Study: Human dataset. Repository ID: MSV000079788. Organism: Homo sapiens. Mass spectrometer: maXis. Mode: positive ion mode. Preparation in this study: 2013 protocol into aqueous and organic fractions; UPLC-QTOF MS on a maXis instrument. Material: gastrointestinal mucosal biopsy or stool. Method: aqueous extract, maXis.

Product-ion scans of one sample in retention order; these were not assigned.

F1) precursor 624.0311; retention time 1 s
624.0320(25)
622.0281(1000)
558.0139(33)
540.0042(117)
477.9872(46)
475.9908(26)
455.9849(24)
415.9703(25)
413.9758(22)
393.9674(26)

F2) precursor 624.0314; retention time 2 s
624.0298(21)
622.0286(1000)
558.0143(35)
540.0048(122)
477.9875(52)
475.9918(29)
455.9868(25)
413.9742(25)
393.9694(28)

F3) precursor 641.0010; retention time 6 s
637.9741(293)
619.9547(260)
611.1069(255)
603.0314(322)
602.0184(1000)
591.3101(260)
550.2267(260)
541.9762(193)
540.0068(218)
522.9735(230)
508.8475(251)
506.8875(218)
432.4049(272)
418.7377(188)
388.6841(201)
374.8491(201)
373.9826(188)
364.9662(255)
361.3745(218)
340.7740(193)
331.9521(213)
330.9484(234)
329.9499(247)
295.3159(184)
252.1174(188)
170.9956(201)
169.9407(226)
122.9933(247)

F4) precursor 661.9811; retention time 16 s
611.7008(72)
499.0327(64)
484.8828(72)
477.9990(64)
448.7424(127)
435.8222(75)
420.7333(68)
400.7527(76)
386.7404(67)
366.7848(70)
364.7855(175)
345.8874(63)
329.9093(69)
298.8323(80)
292.8470(73)
263.9317(76)
261.9269(391)
245.9526(64)
228.8632(100)
226.8661(394)
214.8492(231)
212.8502(1000)
206.8855(64)
196.8519(83)
191.9816(96)
181.9608(65)
122.9254(212)
114.8956(72)

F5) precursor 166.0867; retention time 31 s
121.0842(102)
120.0818(1000)
119.0727(26)
107.0493(32)
104.0578(72)
103.0553(800)
102.0469(36)
93.0702(38)
91.0552(62)

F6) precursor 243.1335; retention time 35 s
243.1363(759)
241.1544(881)
224.1048(352)
223.1400(307)
212.0931(307)
206.0925(427)
196.1106(319)
188.1024(310)
180.1009(333)
178.0975(886)
166.0849(975)
162.0653(416)
152.0710(349)
149.1016(427)
146.9733(410)
146.0938(363)
145.0960(407)
142.0494(454)
141.1023(1000)
127.0279(354)
126.0893(421)
124.1125(310)
124.0405(573)
120.0780(396)
110.0693(510)
110.0263(631)
108.0445(493)
100.0769(479)

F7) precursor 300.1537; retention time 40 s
300.1557(1000)
282.1426(509)
254.1538(198)
253.1545(178)
229.1246(216)
222.0759(224)
214.1150(168)
213.0877(198)
201.1156(183)
196.1059(185)
194.0809(190)
182.0922(351)
166.0977(242)
160.0414(167)
156.1067(161)
154.0956(217)
146.0592(193)
144.1026(469)
140.0711(176)
138.0889(200)
137.0671(205)
135.0930(187)
126.0920(317)
126.0547(181)
124.0737(157)
116.0715(178)
107.0744(162)
101.0587(284)

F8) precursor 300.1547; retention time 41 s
300.1549(1000)
298.1401(174)
282.1446(453)
280.1397(179)
264.1174(188)
246.0699(183)
235.1110(192)
223.0742(165)
222.0744(167)
214.1156(323)
198.1212(177)
195.0062(168)
194.0798(487)
192.1031(224)
182.0914(427)
180.0860(174)
179.0834(173)
174.1133(254)
164.0694(256)
156.0996(186)
151.0846(168)
144.1036(198)
138.0924(258)
138.0550(225)
129.1049(269)
126.0915(203)
114.0664(197)
101.0595(250)

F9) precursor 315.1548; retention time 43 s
315.1563(1000)
313.1724(899)
313.1265(276)
298.1302(230)
297.1786(282)
286.1486(639)
267.1654(365)
253.1215(306)
243.1250(212)
226.1157(226)
225.1209(317)
211.1037(237)
210.0990(218)
208.0977(282)
198.0886(237)
197.1254(462)
196.1189(381)
195.0726(274)
189.1052(212)
187.1070(265)
186.0962(235)
185.0940(317)
183.1114(246)
167.0823(238)
152.1048(382)
149.0726(605)
141.0667(284)
113.0697(254)

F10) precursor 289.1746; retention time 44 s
289.1732(1000)
287.1605(99)
275.1161(103)
274.1089(124)
271.1090(137)
257.1113(102)
230.1226(115)
228.0625(135)
225.1049(166)
214.0851(117)
210.0846(146)
200.1011(103)
196.1088(165)
196.0608(92)
192.0759(121)
189.1224(369)
186.0941(118)
185.1608(106)
178.0970(371)
176.0707(133)
171.0924(121)
165.0637(107)
154.0880(107)
149.0712(106)
126.0909(124)
110.0721(168)
107.0527(131)
101.0603(264)

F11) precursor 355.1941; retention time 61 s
355.1956(1000)
353.1799(564)
337.1812(95)
295.1740(44)
293.1495(59)
290.0996(41)
253.1296(58)
241.1266(41)
240.1230(252)
239.1039(47)
237.1271(54)
236.1257(47)
224.1345(44)
223.1220(50)
222.1151(61)
212.1006(64)
211.1154(47)
207.1123(43)
196.1015(52)
195.1207(51)
175.1165(44)
165.0991(59)
164.1063(54)
152.0774(41)
136.0749(42)
122.0728(41)
120.0817(48)
110.0621(50)

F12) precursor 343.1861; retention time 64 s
343.1855(1000)
341.1776(360)
327.1641(94)
325.1669(102)
309.1459(113)
285.1322(367)
284.1272(153)
243.1310(123)
241.1169(185)
232.0510(95)
231.1702(217)
228.0957(96)
226.1103(109)
223.1077(234)
220.1008(124)
211.0820(133)
207.0964(118)
203.0707(98)
200.1047(96)
198.1100(184)
184.0776(108)
166.0590(128)
151.0935(119)
150.0902(167)
141.0650(160)
136.0753(149)
110.0700(106)
100.0776(96)

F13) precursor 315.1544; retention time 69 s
313.1427(887)
273.0558(739)
271.1533(790)
269.1563(570)
268.1635(1000)
260.0893(605)
236.1338(538)
236.0878(662)
223.1399(723)
217.0970(877)
215.1407(759)
211.0869(641)
208.1000(795)
197.1729(657)
191.0837(544)
178.0856(538)
173.1311(795)
165.0956(544)
161.1305(651)
156.0734(816)
152.0724(554)
148.0741(647)
144.1004(641)
136.0792(708)
126.0950(590)
110.0705(580)
101.0596(775)
94.0650(580)

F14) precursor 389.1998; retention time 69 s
389.2018(1000)
387.1786(161)
387.1344(187)
370.1386(178)
300.1717(168)
299.1686(364)
298.1596(285)
253.1201(185)
243.1361(170)
242.1103(202)
235.0549(160)
231.0954(504)
213.0895(252)
211.0835(222)
203.1402(168)
200.0999(182)
198.1096(330)
197.1293(193)
195.0744(389)
188.0924(159)
180.0990(174)
170.0841(218)
167.0815(172)
149.0224(160)
142.0881(188)
132.1000(170)
130.0844(161)
102.0533(235)

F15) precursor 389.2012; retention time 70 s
389.2008(1000)
387.1890(205)
387.1470(316)
345.1342(187)
299.1717(648)
248.1510(260)
243.1325(284)
240.0959(170)
231.0986(217)
228.1064(227)
212.0839(178)
211.1096(256)
211.0765(177)
209.0910(173)
198.1139(200)
195.0744(184)
188.1642(195)
182.0933(212)
180.1022(203)
167.0816(500)
154.0852(169)
152.0721(260)
150.1024(169)
149.0257(196)
148.0682(227)
132.1017(214)
130.0842(175)
129.1014(277)

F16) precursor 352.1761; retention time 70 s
352.1725(1000)
350.1645(350)
308.1575(342)
290.1462(321)
286.0339(420)
285.0249(332)
267.0160(598)
237.1229(499)
236.1259(394)
235.1017(303)
224.0958(324)
223.1069(386)
211.0886(313)
204.0702(337)
190.0903(298)
175.0857(420)
166.0880(564)
165.0623(353)
143.0767(300)
139.0872(365)
136.0739(564)
133.0673(452)
132.0792(308)
129.0723(305)
123.0494(345)
120.0804(938)
116.0711(509)
112.0788(334)

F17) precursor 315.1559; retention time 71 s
315.1600(1000)
313.1736(588)
313.1406(337)
278.1040(337)
271.1645(790)
255.1114(323)
254.1045(617)
243.1491(415)
236.0947(402)
224.0892(353)
223.1423(385)
220.1005(342)
218.0820(434)
215.1359(536)
208.0973(795)
192.1030(456)
180.1026(423)
174.0946(342)
170.1164(340)
154.0843(547)
152.1031(394)
144.1036(348)
136.0753(323)
126.0914(461)
116.0703(464)
110.0684(356)
101.0582(434)
98.0616(337)

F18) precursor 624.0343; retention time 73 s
624.0305(26)
622.0284(1000)
558.0147(41)
540.0035(128)
477.9884(54)
475.9917(36)
455.9858(32)
415.9698(23)
413.9752(24)
393.9692(31)

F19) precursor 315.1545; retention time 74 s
313.1751(1000)
298.1130(301)
278.1021(295)
271.1668(957)
267.1708(557)
226.0970(325)
217.1275(322)
215.1391(440)
211.0857(364)
209.0943(369)
208.0931(588)
184.0058(473)
172.0843(418)
171.0988(317)
170.1169(374)
165.0578(287)
163.0453(306)
162.0951(336)
160.9886(426)
148.0740(339)
146.0637(292)
143.0807(287)
136.0733(632)
121.0786(309)
114.0669(306)
110.0701(448)
108.0807(309)
101.0622(322)

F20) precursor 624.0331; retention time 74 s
624.0294(26)
622.0291(1000)
558.0152(45)
540.0046(112)
477.9884(47)
475.9925(27)
455.9858(21)
413.9746(23)
393.9702(31)

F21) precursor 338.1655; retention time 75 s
336.1421(512)
323.1654(459)
321.1454(1000)
276.1280(545)
254.0869(467)
246.1292(586)
238.1119(590)
221.1275(459)
210.0882(467)
208.0943(484)
207.1123(861)
203.1126(611)
195.1122(865)
194.1204(455)
193.1024(647)
184.0746(517)
176.0782(574)
167.0759(668)
165.1104(492)
164.0791(828)
162.0895(447)
150.0894(578)
149.0666(467)
144.0847(488)
137.0654(512)
136.0757(938)
126.0629(512)
119.0511(475)

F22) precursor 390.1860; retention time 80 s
388.1676(568)
388.1411(414)
372.1770(381)
343.1780(332)
299.1702(1000)
298.1603(654)
286.0999(400)
248.1418(335)
238.0792(373)
235.0571(403)
231.0937(432)
227.1331(378)
211.0804(324)
203.0654(381)
198.1092(327)
189.0889(327)
187.0728(357)
180.0991(335)
166.0505(554)
163.0343(349)
159.0754(324)
156.1020(859)
155.0803(546)
152.0709(719)
149.0239(492)
144.1062(454)
144.0789(570)
127.0035(330)

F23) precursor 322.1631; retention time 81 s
322.1619(1000)
286.1424(243)
258.1506(411)
222.1041(204)
221.1015(324)
219.1446(195)
212.1037(187)
207.1102(223)
205.0977(397)
203.0924(339)
190.1071(356)
179.1153(192)
165.1058(193)
164.1023(202)
159.0995(199)
158.0947(334)
157.0806(200)
156.0479(233)
155.0675(188)
147.0557(202)
141.0688(426)
136.0764(308)
133.0656(349)
131.0802(224)
120.0807(635)
117.0684(245)
116.0575(221)
112.0818(200)

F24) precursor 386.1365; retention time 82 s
386.1358(1000)
384.2168(111)
384.1798(114)
384.1470(165)
343.1898(102)
342.1813(99)
321.1488(93)
314.1647(92)
299.1685(323)
283.1095(100)
253.1612(95)
240.0923(96)
227.0561(205)
226.1141(95)
207.1107(184)
200.0725(110)
196.0438(92)
189.1392(104)
188.0875(216)
182.0634(139)
178.0891(99)
173.1257(110)
156.1035(163)
151.0199(162)
146.0968(94)
129.1021(126)
120.0818(133)
110.0728(102)

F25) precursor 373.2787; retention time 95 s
373.2809(211)
371.1914(1000)
343.1613(150)
310.1224(131)
265.0802(147)
255.1080(134)
254.1066(176)
244.1245(148)
243.0505(130)
242.1139(179)
237.1208(170)
216.1027(142)
211.1104(129)
204.0678(139)
200.1827(133)
200.1015(515)
199.1763(234)
187.1075(170)
185.1667(127)
182.1291(135)
173.1225(142)
165.0565(141)
161.0604(150)
158.0914(125)
148.0602(242)
136.0879(136)
129.1017(480)
110.0710(188)

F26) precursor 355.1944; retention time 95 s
355.1951(1000)
353.1860(71)
337.1840(97)
310.1573(88)
285.1593(73)
255.0650(64)
252.1292(62)
234.1224(74)
227.1387(73)
225.1218(69)
214.1150(72)
210.0791(71)
208.1053(70)
207.1115(60)
196.0971(69)
188.1083(62)
178.0863(62)
167.1188(61)
165.1104(68)
164.1095(83)
150.0921(67)
146.0927(136)
136.0749(71)
112.0744(116)
112.0556(68)
110.0986(73)
110.0720(63)
107.0482(62)

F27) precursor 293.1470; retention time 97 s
293.1483(1000)
276.0900(235)
260.1035(447)
249.1463(254)
248.0974(230)
247.1384(257)
246.0703(226)
237.1194(386)
231.1162(248)
219.1148(329)
217.0825(254)
207.1088(257)
205.0847(237)
196.0948(386)
187.0744(221)
178.0840(318)
177.1009(309)
176.0716(237)
170.0558(270)
163.0818(237)
162.0986(230)
149.1096(250)
147.0904(318)
136.0762(636)
132.0804(351)
129.0690(279)
114.0541(360)
96.0454(601)

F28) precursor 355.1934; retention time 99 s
355.1949(1000)
353.1744(81)
339.1657(45)
337.1824(59)
255.1365(57)
243.0647(78)
237.1237(82)
236.1253(115)
233.0895(49)
229.1576(45)
220.1557(51)
212.1013(53)
210.1100(82)
196.1013(45)
194.0436(44)
193.0986(43)
192.1128(49)
182.1160(44)
177.0577(66)
175.1212(49)
165.0544(42)
164.1079(49)
152.0826(59)
137.0661(78)
135.0527(44)
129.1009(56)
123.0435(44)
110.0652(44)

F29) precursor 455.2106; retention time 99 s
453.2167(136)
419.1740(117)
372.1169(117)
322.1367(126)
295.1346(150)
294.1435(219)
261.1261(231)
245.1122(215)
244.1254(157)
239.0943(126)
237.0994(125)
236.0999(139)
227.0966(146)
224.0776(170)
223.0701(618)
217.0851(130)
208.0964(136)
198.0555(124)
196.0793(155)
195.0749(1000)
191.0842(170)
182.0854(126)
173.1312(132)
160.1016(125)
153.1037(125)
149.0609(117)
120.0798(134)
116.0714(235)

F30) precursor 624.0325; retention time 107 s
624.0313(24)
622.0281(1000)
558.0170(42)
541.0048(25)
540.0050(117)
477.9878(50)
475.9956(25)
455.9860(23)
393.9673(25)

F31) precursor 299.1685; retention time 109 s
299.1705(1000)
297.1848(161)
297.1451(105)
283.0666(117)
281.1610(111)
254.1312(91)
252.1266(156)
242.1190(95)
226.0450(130)
199.0777(93)
197.1240(99)
193.0901(94)
184.0414(146)
182.0839(154)
180.0947(97)
179.0786(97)
171.1124(124)
164.1177(94)
164.0833(179)
162.0558(121)
157.1329(110)
157.0796(127)
155.0700(103)
152.0465(137)
136.0863(183)
116.0707(178)
110.0955(92)
107.0688(97)

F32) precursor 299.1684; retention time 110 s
299.1696(1000)
297.1772(138)
297.1527(95)
283.0705(85)
281.1565(78)
251.1386(91)
240.1273(89)
235.1482(98)
235.0838(78)
226.0483(138)
223.1099(88)
208.0328(97)
199.1165(85)
187.1303(104)
182.0939(80)
174.0226(90)
173.1076(79)
171.1162(168)
166.0504(101)
158.1170(87)
157.1328(115)
154.0961(91)
151.0818(101)
138.0924(86)
136.0768(113)
130.0667(78)
116.0702(104)
101.0617(90)

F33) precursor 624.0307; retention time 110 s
624.0302(25)
622.0283(1000)
558.0146(46)
541.0056(21)
540.0051(137)
477.9880(51)
475.9898(26)
455.9854(25)
393.9681(28)

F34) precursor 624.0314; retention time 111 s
624.0323(30)
622.0283(1000)
558.0139(40)
541.0075(24)
540.0046(116)
477.9891(50)
475.9931(33)
455.9855(24)
393.9703(30)
331.9538(23)

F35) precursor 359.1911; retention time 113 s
359.1895(1000)
357.1880(265)
357.1449(269)
342.1515(294)
313.1904(205)
262.1111(242)
253.0900(206)
239.1006(500)
210.1204(238)
200.1354(326)
200.1009(311)
199.1815(206)
197.1261(342)
196.1444(334)
196.0980(429)
183.1119(536)
182.1244(260)
182.0842(253)
180.1108(208)
172.0722(214)
170.0264(203)
168.0997(368)
152.1041(432)
152.0651(210)
140.0712(368)
136.0699(208)
122.0615(215)
112.0767(459)

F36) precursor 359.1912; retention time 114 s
359.1906(1000)
357.2121(251)
357.1849(246)
265.1655(221)
257.1181(213)
239.1017(272)
231.0780(269)
219.1429(245)
215.1361(380)
211.1040(209)
210.1225(214)
200.1023(279)
199.1768(224)
197.0903(237)
196.1419(237)
196.0957(386)
183.1121(552)
182.1278(644)
168.1022(528)
165.0610(216)
162.0559(222)
140.0719(544)
132.1031(221)
130.0868(274)
129.0991(243)
112.0766(266)
111.0552(409)
110.0680(292)

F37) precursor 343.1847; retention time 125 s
343.1848(1000)
341.2149(143)
341.2042(228)
341.1715(213)
277.1552(178)
261.1561(268)
251.1734(161)
224.0906(405)
203.0806(133)
200.1234(136)
196.0945(134)
186.1214(377)
183.1112(177)
183.0618(424)
180.0997(176)
178.0865(232)
177.1052(208)
166.0862(232)
163.0648(139)
141.1014(179)
138.0550(148)
136.0756(198)
129.1063(157)
124.0772(147)
124.0424(154)
107.0481(136)
106.0271(179)
101.0611(196)

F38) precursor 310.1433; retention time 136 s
293.1497(325)
275.0857(320)
264.1348(203)
248.0856(257)
237.1295(233)
234.1375(220)
231.0638(209)
220.1327(261)
217.1333(233)
209.1102(216)
193.0955(200)
181.1218(237)
181.0976(312)
179.0770(253)
177.1362(198)
177.0931(274)
174.0883(200)
171.1083(222)
150.0918(209)
147.0923(292)
146.0268(1000)
139.0459(235)
129.1072(227)
124.0710(329)
120.0823(349)
108.0483(211)
105.0024(270)
100.0238(222)

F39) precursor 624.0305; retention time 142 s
624.0303(27)
622.0281(1000)
558.0150(41)
540.0042(130)
477.9866(51)
475.9908(31)
455.9857(23)
393.9681(31)

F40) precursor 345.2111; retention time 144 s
343.1861(432)
329.1118(195)
311.1610(296)
311.0994(344)
301.1219(332)
284.1047(181)
283.1088(216)
269.1485(179)
222.0747(174)
211.0833(197)
201.1216(298)
200.1379(529)
194.0728(174)
193.0739(174)
186.1229(841)
183.1099(545)
170.0621(248)
169.0968(830)
155.1163(625)
152.0699(259)
142.1036(349)
141.1019(1000)
138.0934(174)
132.1050(213)
129.0998(250)
127.0857(436)
124.0749(210)
96.0825(176)

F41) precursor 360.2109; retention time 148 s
358.1833(180)
358.1717(226)
301.1009(222)
283.0606(424)
244.1674(231)
237.0551(190)
227.0696(165)
226.1178(232)
215.1393(202)
214.0983(190)
202.1229(237)
201.1232(1000)
200.1033(165)
195.1154(200)
192.0942(232)
183.1138(696)
182.1198(188)
170.0592(173)
163.0376(186)
156.1002(181)
156.0794(400)
155.1142(203)
155.0733(165)
138.0931(268)
137.0260(175)
136.0767(239)
135.0444(228)
102.0536(278)

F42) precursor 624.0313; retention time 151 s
624.0312(29)
622.0281(1000)
558.0139(47)
541.0058(23)
540.0041(122)
477.9885(53)
475.9919(34)
455.9853(29)
393.9695(26)

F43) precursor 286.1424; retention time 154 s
286.1408(516)
272.1301(44)
241.1096(64)
237.1317(52)
222.1596(44)
222.0653(53)
210.1109(48)
195.1155(47)
194.1202(62)
188.0949(60)
187.0930(115)
186.0909(1000)
185.0796(52)
178.0889(58)
175.1194(66)
168.1023(44)
168.0773(69)
160.0722(47)
156.0820(142)
153.0672(44)
150.0911(47)
146.1017(56)
143.1167(56)
141.0965(45)
136.0780(54)
130.0661(62)
101.0583(48)
100.0744(52)

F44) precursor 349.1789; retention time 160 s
349.1800(1000)
331.1277(71)
291.1330(107)
290.1480(71)
274.1043(77)
257.0975(70)
254.0808(76)
249.1201(173)
242.1231(77)
236.0871(81)
232.1015(85)
231.1104(241)
224.1075(111)
219.1167(99)
207.1529(70)
207.1120(85)
203.1136(76)
196.1129(76)
195.0903(73)
182.0818(117)
173.1275(83)
156.1001(110)
153.0733(72)
149.0701(146)
143.0910(85)
136.0739(147)
130.0615(84)
110.0724(106)

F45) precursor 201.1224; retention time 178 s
199.0866(652)
190.0659(119)
186.0241(110)
185.0482(124)
182.0785(295)
181.0752(1000)
180.0637(202)
179.0622(106)
172.0959(115)
160.0816(108)
158.0835(108)
156.0844(112)
155.0643(452)
154.0646(663)
153.0547(117)
149.0821(119)
145.0684(119)
144.9390(130)
144.0790(139)
142.0638(195)
134.1477(130)
134.0573(104)
130.0693(121)
127.0576(187)
113.9597(106)
110.0819(117)
97.0317(104)
93.0583(128)

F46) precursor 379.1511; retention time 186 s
379.1476(405)
377.2147(443)
377.1692(704)
361.1361(583)
279.1301(482)
279.0990(668)
261.1221(640)
261.0877(633)
251.1002(552)
243.0863(586)
235.1119(484)
234.1654(631)
233.1647(358)
233.0923(348)
205.0956(373)
197.1276(364)
186.1231(771)
169.0965(450)
166.0861(491)
152.0700(376)
141.1011(660)
136.0764(498)
131.0503(339)
130.0659(561)
129.1021(364)
127.0873(344)
120.0805(1000)
110.0707(332)

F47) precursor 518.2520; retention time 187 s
516.2822(105)
516.2365(125)
438.2225(105)
417.1708(103)
387.1792(132)
369.1736(142)
353.1445(103)
341.1624(103)
315.1078(111)
300.1613(132)
263.1352(103)
249.1571(110)
229.1565(180)
215.1409(166)
195.1201(103)
187.1467(124)
187.1079(1000)
181.0968(101)
173.1295(112)
171.1120(156)
164.0711(118)
159.1137(154)
156.0762(120)
143.1176(100)
143.0819(137)
136.0749(221)
129.1011(202)
102.0598(156)

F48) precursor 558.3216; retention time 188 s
555.2543(164)
441.2519(136)
396.2189(137)
343.1656(155)
342.1771(322)
330.1247(152)
325.1551(169)
271.1378(648)
254.1091(308)
244.1583(150)
243.1421(311)
231.0970(182)
228.1319(204)
226.1131(200)
215.1411(135)
211.1040(138)
201.1217(141)
201.0859(209)
198.0856(171)
187.1461(155)
173.1302(142)
173.0910(196)
172.0709(1000)
171.1512(175)
147.0774(140)
144.0781(232)
143.1171(254)
136.0742(195)

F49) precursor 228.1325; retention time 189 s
200.0894(106)
199.0860(521)
183.0881(22)
182.0786(226)
181.0754(1000)
180.0671(33)
179.0585(38)
168.0802(25)
159.0331(43)
158.0958(22)
156.0828(25)
155.0654(66)
154.0652(468)
153.0574(67)
149.0944(23)
143.0730(27)
141.0591(24)
141.0244(49)
130.0660(34)
127.0542(37)
109.0654(25)

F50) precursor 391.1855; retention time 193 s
391.1859(1000)
389.2086(18)
292.1389(23)
291.1331(113)
289.1619(14)
275.1281(20)
274.1254(115)
273.1227(496)
255.1086(17)
246.1311(18)
245.1279(73)
239.1040(12)
233.1270(17)
231.1108(12)
229.1512(17)
227.1174(15)
210.0750(11)
201.1197(18)
197.1036(11)
180.1028(14)
173.1279(28)
173.0707(29)
166.0853(26)
145.0754(11)
136.0744(23)
129.1031(20)
120.0825(25)
101.0606(16)

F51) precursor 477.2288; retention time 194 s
477.2291(1000)
475.2137(122)
475.1865(62)
474.2051(67)
370.1214(41)
362.1664(44)
315.1235(54)
259.0556(42)
251.1248(59)
216.1188(46)
212.0920(48)
210.1495(43)
201.1252(73)
197.1272(51)
186.1283(53)
182.1201(50)
180.1074(53)
173.1267(78)
168.0658(58)
167.0883(48)
157.1004(42)
155.1218(47)
137.0585(41)
136.0760(56)
130.0844(51)
129.1027(72)
120.0818(60)
116.0711(46)
